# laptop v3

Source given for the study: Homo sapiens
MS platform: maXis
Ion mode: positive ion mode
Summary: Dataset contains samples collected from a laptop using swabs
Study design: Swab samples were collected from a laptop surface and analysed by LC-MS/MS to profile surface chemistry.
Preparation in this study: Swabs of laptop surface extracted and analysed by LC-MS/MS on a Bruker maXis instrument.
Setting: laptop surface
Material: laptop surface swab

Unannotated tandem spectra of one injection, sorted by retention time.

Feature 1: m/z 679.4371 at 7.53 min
big peaks (above 33% of base peak) at m/z 679.4376.
mid-size peaks (8-33%) at m/z 123.0790, 133.9820, 161.0959, 197.0756, 211.1006, 213.1111, 253.1090, 367.2023, 419.2525, 423.1971, 469.3483, 505.3445, 506.3446, 661.4618, 676.4485, 676.4799, 677.4603.

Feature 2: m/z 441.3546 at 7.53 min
big peaks (above 33% of base peak) at m/z 441.3559.
mid-size peaks (8-33%) at m/z 133.1055, 135.1228, 149.1321, 204.0965, 205.2316, 239.2221, 259.2050, 285.1737, 299.1558, 337.1066, 341.3330, 344.2673, 385.2869, 397.6561, 438.5186, 439.3197, 439.3643.

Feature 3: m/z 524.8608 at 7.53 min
big peaks (above 33% of base peak) at m/z 524.8624.
small peaks (below 8%) at m/z 107.8811, 109.0679, 121.0687, 149.0948, 184.8601, 267.2671, 313.2757, 349.3033, 360.1905, 408.2698, 431.1584, 457.6910, 463.3794, 483.0471, 483.3459, 492.7319, 522.3822.

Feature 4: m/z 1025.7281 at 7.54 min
big peaks (above 33% of base peak) at m/z 1025.7291.
small peaks (below 8%) at m/z 158.0465, 161.0934, 197.1149, 220.8615, 265.9619, 381.1878, 415.2990, 505.3520, 513.2544, 546.3682, 550.4305, 559.3161, 561.3841, 631.2823, 1022.6810, 1023.6666, 1023.7245.

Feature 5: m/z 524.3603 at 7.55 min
big peaks (above 33% of base peak) at m/z 524.3615.
small peaks (below 8%) at m/z 95.0834, 119.0796, 161.0938, 164.1927, 207.0536, 207.0998, 237.1818, 313.2762, 351.2805, 378.3561, 479.7892, 483.3458, 485.3548, 517.9646, 521.3309, 521.3801, 522.3885.

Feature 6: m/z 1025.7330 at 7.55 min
big peaks (above 33% of base peak) at m/z 1025.7294.
small peaks (below 8%) at m/z 97.0264, 148.0676, 226.9507, 313.2762, 355.1586, 395.2697, 505.2861, 505.3439, 505.3908, 506.3458, 547.4035, 699.3242, 754.3557, 774.8482, 849.0388, 1021.6174, 1023.6739.

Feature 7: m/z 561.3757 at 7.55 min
big peaks (above 33% of base peak) at m/z 561.3771.
mid-size peaks (8-33%) at m/z 249.1089.
small peaks (below 8%) at m/z 59.0621, 80.0686, 123.0749, 144.0066, 155.1306, 166.0760, 177.1323, 218.1193, 227.1251, 305.1371, 320.2481, 349.2596, 475.3394, 503.3212, 504.1960, 559.3994.

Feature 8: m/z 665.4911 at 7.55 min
big peaks (above 33% of base peak) at m/z 663.4724, 665.4928.
mid-size peaks (8-33%) at m/z 353.2302, 409.2549, 543.4053, 662.3558, 662.4373, 662.9346, 663.3573.
small peaks (below 8%) at m/z 106.0572, 203.2060, 216.9257, 359.1695, 459.3118, 497.3344, 547.3539, 553.4312, 605.3949.

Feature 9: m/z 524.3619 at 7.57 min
big peaks (above 33% of base peak) at m/z 524.3616.
small peaks (below 8%) at m/z 107.0899, 142.9349, 153.1287, 173.1562, 184.8898, 196.1648, 228.1138, 275.2822, 281.3462, 313.2738, 453.3808, 483.3350, 485.3584, 496.1473, 504.3716, 521.3798, 522.3787.

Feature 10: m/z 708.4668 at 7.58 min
big peaks (above 33% of base peak) at m/z 708.4662.
mid-size peaks (8-33%) at m/z 209.1208, 365.1409, 704.5051, 705.3889, 705.4601, 706.3851, 706.4613.
small peaks (below 8%) at m/z 205.0814, 281.1195, 307.1438, 366.1284, 396.2868, 403.2804, 449.3229, 671.9385, 700.3719, 706.5794.

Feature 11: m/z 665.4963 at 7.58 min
big peaks (above 33% of base peak) at m/z 663.4600, 665.4951.
mid-size peaks (8-33%) at m/z 55.9619, 77.0392, 83.8926, 105.0811, 121.0670, 211.0910, 225.1216, 277.2454, 353.2288, 409.2495, 410.2563, 479.3935, 565.3068, 647.4350, 662.3680, 663.5557.

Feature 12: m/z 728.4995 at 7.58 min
big peaks (above 33% of base peak) at m/z 728.4997.
mid-size peaks (8-33%) at m/z 725.5104.
small peaks (below 8%) at m/z 253.9219, 265.9629, 267.1620, 307.1581, 366.7733, 388.8445, 453.2507, 454.9911, 484.3665, 539.3997, 610.1852, 614.3627, 648.4855, 670.4342, 691.4581, 726.4962.

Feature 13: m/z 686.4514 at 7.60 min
big peaks (above 33% of base peak) at m/z 686.4518.
small peaks (below 8%) at m/z 186.1172, 209.0872, 289.1440, 331.1827, 348.1903, 361.2351, 374.2057, 385.2660, 389.2328, 431.3083, 487.3673, 633.5043, 676.4918, 682.4652, 683.4692, 684.4478, 684.4639.

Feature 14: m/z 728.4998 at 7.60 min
big peaks (above 33% of base peak) at m/z 728.4985.
mid-size peaks (8-33%) at m/z 387.2493.
small peaks (below 8%) at m/z 145.0513, 209.1262, 300.1600, 324.1888, 346.1581, 347.1598, 388.2527, 408.2629, 471.2585, 483.3628, 585.4291, 671.4429, 725.0662, 725.4784, 726.0195, 726.4815.

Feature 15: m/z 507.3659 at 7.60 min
big peaks (above 33% of base peak) at m/z 505.3534, 507.3625.
mid-size peaks (8-33%) at m/z 75.0484, 121.0625, 123.0815, 157.9569, 163.0760, 173.0958, 245.0616, 249.1909, 251.1220, 321.2382, 349.3489, 419.3583, 459.4637, 466.2187, 482.8649, 489.3606.

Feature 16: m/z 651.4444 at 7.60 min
big peaks (above 33% of base peak) at m/z 649.4296, 651.4394.
mid-size peaks (8-33%) at m/z 129.0739, 177.0979, 213.1118, 251.1693, 395.2069, 395.2381, 476.3242, 477.3528, 492.3465, 585.4107, 586.4161, 589.3735, 590.3807, 627.4532, 647.3984, 648.4423.

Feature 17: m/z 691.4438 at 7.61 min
big peaks (above 33% of base peak) at m/z 689.4617, 691.4460.
mid-size peaks (8-33%) at m/z 211.0936, 227.1245, 361.1951, 362.2778, 367.2833, 387.2405, 434.2206, 435.1951, 437.2102, 503.3290, 505.3495, 506.3462, 633.4774, 687.4615, 687.9648, 688.4525.

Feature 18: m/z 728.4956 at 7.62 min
big peaks (above 33% of base peak) at m/z 728.4980.
small peaks (below 8%) at m/z 226.9497, 246.8453, 318.1768, 346.1575, 387.2444, 483.3580, 489.3578, 661.4595, 663.4583, 689.4833, 693.4805, 724.4978, 725.1772, 725.4602, 725.5102, 725.5966, 726.5278.

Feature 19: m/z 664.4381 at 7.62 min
big peaks (above 33% of base peak) at m/z 664.4357.
mid-size peaks (8-33%) at m/z 661.4653, 662.4710.
small peaks (below 8%) at m/z 179.0695, 183.1370, 209.1189, 223.0869, 247.1765, 249.1281, 251.1306, 333.1759, 489.4017, 497.3920, 545.3817, 630.9541, 661.3492, 662.2205, 662.4544.

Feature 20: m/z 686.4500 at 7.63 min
big peaks (above 33% of base peak) at m/z 686.4526.
mid-size peaks (8-33%) at m/z 319.1543, 335.1861, 368.3510, 550.8098, 642.4896, 664.4279, 667.4554, 683.4495, 683.7673, 684.4709.
small peaks (below 8%) at m/z 149.1341, 189.1405, 226.9486, 359.1769, 374.2941, 450.1806, 505.3437.

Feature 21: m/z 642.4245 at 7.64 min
big peaks (above 33% of base peak) at m/z 642.4249.
mid-size peaks (8-33%) at m/z 317.1724, 639.4354.
small peaks (below 8%) at m/z 158.9530, 216.1104, 246.1427, 280.1613, 287.2399, 320.1530, 457.6622, 479.2490, 508.4061, 515.3885, 573.1860, 575.4019, 584.3945, 639.4812, 640.4241.

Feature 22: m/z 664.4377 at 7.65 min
big peaks (above 33% of base peak) at m/z 661.4579, 664.4372.
mid-size peaks (8-33%) at m/z 191.1091, 209.1073, 211.0935, 325.1918, 351.2111, 440.1116, 479.3274, 561.4167, 662.4605.
small peaks (below 8%) at m/z 240.1092, 323.2726, 353.2169, 365.1264, 465.2286, 537.3592, 627.2830.

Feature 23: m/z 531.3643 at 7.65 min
big peaks (above 33% of base peak) at m/z 531.3599.
mid-size peaks (8-33%) at m/z 191.1779, 206.2214, 233.1170, 247.1983, 249.1067, 253.1647, 273.1414, 277.1437, 305.1708, 317.2091, 341.3276, 351.1610, 361.1618, 424.9307, 437.9908, 491.3523, 529.3105.

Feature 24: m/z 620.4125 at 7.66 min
big peaks (above 33% of base peak) at m/z 620.4132.
mid-size peaks (8-33%) at m/z 617.4373.
small peaks (below 8%) at m/z 99.0782, 107.1434, 109.0974, 247.1363, 323.3055, 347.2188, 347.2637, 350.1861, 361.1971, 365.1898, 445.3382, 449.3253, 463.3364, 603.4387, 617.5172, 618.4270.

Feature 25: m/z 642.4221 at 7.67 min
big peaks (above 33% of base peak) at m/z 317.1713, 642.4265.
mid-size peaks (8-33%) at m/z 95.0835, 217.0894, 278.1444, 313.2907, 318.1611, 318.1884, 337.1090, 347.2169, 449.3210, 472.2700, 477.3119, 478.3228, 525.4737, 639.4505, 640.4548, 640.5206.

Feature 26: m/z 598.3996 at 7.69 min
big peaks (above 33% of base peak) at m/z 598.4018.
small peaks (below 8%) at m/z 173.0961, 175.1063, 226.1156, 261.1215, 283.1510, 301.9502, 338.1867, 396.6760, 401.3192, 410.4048, 449.3349, 529.2790, 546.2248, 595.3775, 595.4227, 596.3856, 596.4318.

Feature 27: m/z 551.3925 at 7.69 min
big peaks (above 33% of base peak) at m/z 549.3795, 551.3963.
mid-size peaks (8-33%) at m/z 153.0873, 209.0722, 247.1807, 341.2984, 383.3169, 399.2783.
small peaks (below 8%) at m/z 55.9026, 147.1163, 170.0932, 179.0729, 184.1320, 266.9146, 299.1578, 345.2295, 473.3232, 511.1111.

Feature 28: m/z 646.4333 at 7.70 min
big peaks (above 33% of base peak) at m/z 317.1714, 643.4486, 644.4583, 646.4415.
mid-size peaks (8-33%) at m/z 216.1355, 223.1002, 280.1452, 284.1489, 305.1340, 318.1745, 347.2113, 361.2423, 363.2189, 365.2297, 389.2028, 414.2640, 586.4086, 587.4032.

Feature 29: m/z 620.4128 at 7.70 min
big peaks (above 33% of base peak) at m/z 620.4136.
mid-size peaks (8-33%) at m/z 279.1333, 347.2176, 361.1992, 463.3427, 617.4357, 618.4432.
small peaks (below 8%) at m/z 139.0794, 145.1045, 223.1086, 327.7659, 363.2141, 405.3207, 449.3219, 450.3175, 550.3719, 576.8698, 600.4073.

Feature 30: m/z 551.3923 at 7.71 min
big peaks (above 33% of base peak) at m/z 549.3800, 551.3918.
mid-size peaks (8-33%) at m/z 211.0926.
small peaks (below 8%) at m/z 111.0962, 123.1192, 124.0498, 137.1301, 153.0985, 157.9821, 261.2268, 265.1010, 267.1205, 268.1270, 389.1504, 531.3599, 532.3884, 548.4006, 549.0759.
